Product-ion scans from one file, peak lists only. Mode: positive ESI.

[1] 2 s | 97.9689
97.969/999.

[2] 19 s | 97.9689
97.969/999.

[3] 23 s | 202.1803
202.180/999.

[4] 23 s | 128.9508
55.935/865 | 128.951/999.

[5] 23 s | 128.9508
55.935/826 | 128.951/999.

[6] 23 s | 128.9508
55.935/911 | 128.951/999.

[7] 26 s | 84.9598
81.070/21 | 84.960/999.

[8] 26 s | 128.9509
126.956/59 | 128.951/999.

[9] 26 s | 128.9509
55.935/873 | 128.951/999.

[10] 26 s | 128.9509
55.935/971 | 128.951/999.

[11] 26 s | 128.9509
55.935/980 | 128.951/999.

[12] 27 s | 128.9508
55.935/991 | 128.951/999.

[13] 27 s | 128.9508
55.935/932 | 128.951/999.

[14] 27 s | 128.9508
55.935/877 | 128.951/999.

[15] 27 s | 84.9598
56.965/414 | 71.952/706 | 84.960/999.

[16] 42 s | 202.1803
102.091/306 | 202.180/999.

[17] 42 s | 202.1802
102.091/330 | 202.180/999.

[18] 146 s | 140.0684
74.096/659 | 116.972/342 | 140.068/999.

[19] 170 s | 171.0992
171.099/999.

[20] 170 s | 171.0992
72.044/427 | 89.071/729 | 171.099/999.

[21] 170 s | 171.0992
72.044/611 | 89.071/999 | 171.099/772.

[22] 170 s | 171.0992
72.044/210 | 89.071/332 | 171.099/999.

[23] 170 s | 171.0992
72.044/180 | 89.071/256 | 171.099/999.

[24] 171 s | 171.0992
72.044/188 | 89.071/267 | 171.099/999.

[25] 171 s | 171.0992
72.044/354 | 89.071/619 | 171.099/999.

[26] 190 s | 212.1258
194.115/999 | 212.126/693.

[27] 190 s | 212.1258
194.115/999 | 212.126/737.

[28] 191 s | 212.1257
194.115/999 | 212.126/728.

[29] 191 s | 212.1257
194.115/999 | 212.126/894.

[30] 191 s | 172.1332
172.133/999.

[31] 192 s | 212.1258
194.115/999 | 212.126/736.

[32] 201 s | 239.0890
239.089/999.

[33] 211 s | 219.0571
159.021/247 | 219.057/999.

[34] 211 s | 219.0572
159.021/243 | 219.057/999.

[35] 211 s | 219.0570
159.021/236 | 219.057/999.

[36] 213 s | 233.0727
125.015/82 | 185.052/175 | 233.073/999.

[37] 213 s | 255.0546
225.044/999 | 255.055/623.

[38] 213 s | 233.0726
185.052/190 | 233.073/999.

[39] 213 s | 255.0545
225.044/999 | 255.055/632.

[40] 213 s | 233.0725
125.015/88 | 185.051/184 | 233.073/999.

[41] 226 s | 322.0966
322.097/999.

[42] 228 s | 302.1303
115.054/40 | 133.065/47 | 193.101/117 | 257.073/999 | 302.130/295.

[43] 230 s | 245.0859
159.067/64 | 163.028/53 | 181.062/999 | 245.086/50.

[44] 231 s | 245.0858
159.067/61 | 163.028/53 | 181.062/999 | 245.086/44.

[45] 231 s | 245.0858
159.067/65 | 163.028/50 | 181.062/999 | 245.086/39.

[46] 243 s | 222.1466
222.147/999.

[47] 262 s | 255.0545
255.055/999 | 255.156/173.

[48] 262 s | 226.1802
163.148/235 | 180.175/455 | 226.180/999.

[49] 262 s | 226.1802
180.175/493 | 226.180/999.

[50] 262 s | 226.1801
163.148/239 | 180.175/450 | 226.180/999.

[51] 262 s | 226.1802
163.148/190 | 180.175/399 | 226.180/999.

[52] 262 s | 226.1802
180.175/457 | 226.180/999.

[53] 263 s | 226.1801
163.148/254 | 180.175/515 | 226.180/999.

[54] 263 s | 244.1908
226.180/999 | 244.191/531.

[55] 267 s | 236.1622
84.960/41 | 91.028/34 | 94.045/43 | 97.991/116 | 102.034/999 | 110.020/277 | 111.020/67 | 111.039/151 | 113.964/72 | 125.986/227 | 139.018/107 | 145.035/90 | 147.031/76 | 154.990/157 | 167.013/359 | 173.030/32 | 182.985/60 | 184.003/83.

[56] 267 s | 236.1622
230.957/284 | 236.162/999.

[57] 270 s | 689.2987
689.299/999.

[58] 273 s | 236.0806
155.070/286 | 163.028/116 | 172.057/38 | 181.062/45 | 214.086/209 | 236.081/999.

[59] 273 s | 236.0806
155.070/266 | 214.086/225 | 230.957/125 | 236.081/999.

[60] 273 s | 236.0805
155.070/284 | 159.067/28 | 163.028/119 | 172.057/43 | 181.062/45 | 214.086/227 | 236.081/999.

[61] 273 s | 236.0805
155.070/304 | 214.086/241 | 236.081/999.

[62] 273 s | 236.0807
145.017/21 | 155.070/267 | 159.068/23 | 163.028/111 | 172.057/32 | 181.062/40 | 214.086/197 | 229.075/30 | 236.081/999.

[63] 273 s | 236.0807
155.070/257 | 163.028/99 | 214.086/207 | 230.957/100 | 236.081/999.

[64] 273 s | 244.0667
244.067/999.

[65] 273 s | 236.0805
155.070/277 | 214.086/210 | 236.081/999.

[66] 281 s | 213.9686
104.049/95 | 105.057/59 | 122.060/25 | 185.974/312 | 213.969/999.

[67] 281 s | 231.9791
185.974/55 | 213.969/999 | 231.979/73.

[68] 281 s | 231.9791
185.974/69 | 213.969/999 | 231.979/62.

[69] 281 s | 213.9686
104.049/96 | 105.057/60 | 122.060/31 | 185.974/313 | 213.969/999.

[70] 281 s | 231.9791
213.968/999.

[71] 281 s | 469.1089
267.055/999 | 469.108/191.

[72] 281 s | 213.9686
211.971/999 | 213.969/940.

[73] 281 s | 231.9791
185.974/65 | 213.969/999 | 231.979/66.

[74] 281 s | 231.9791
185.974/60 | 213.968/999 | 231.979/71.
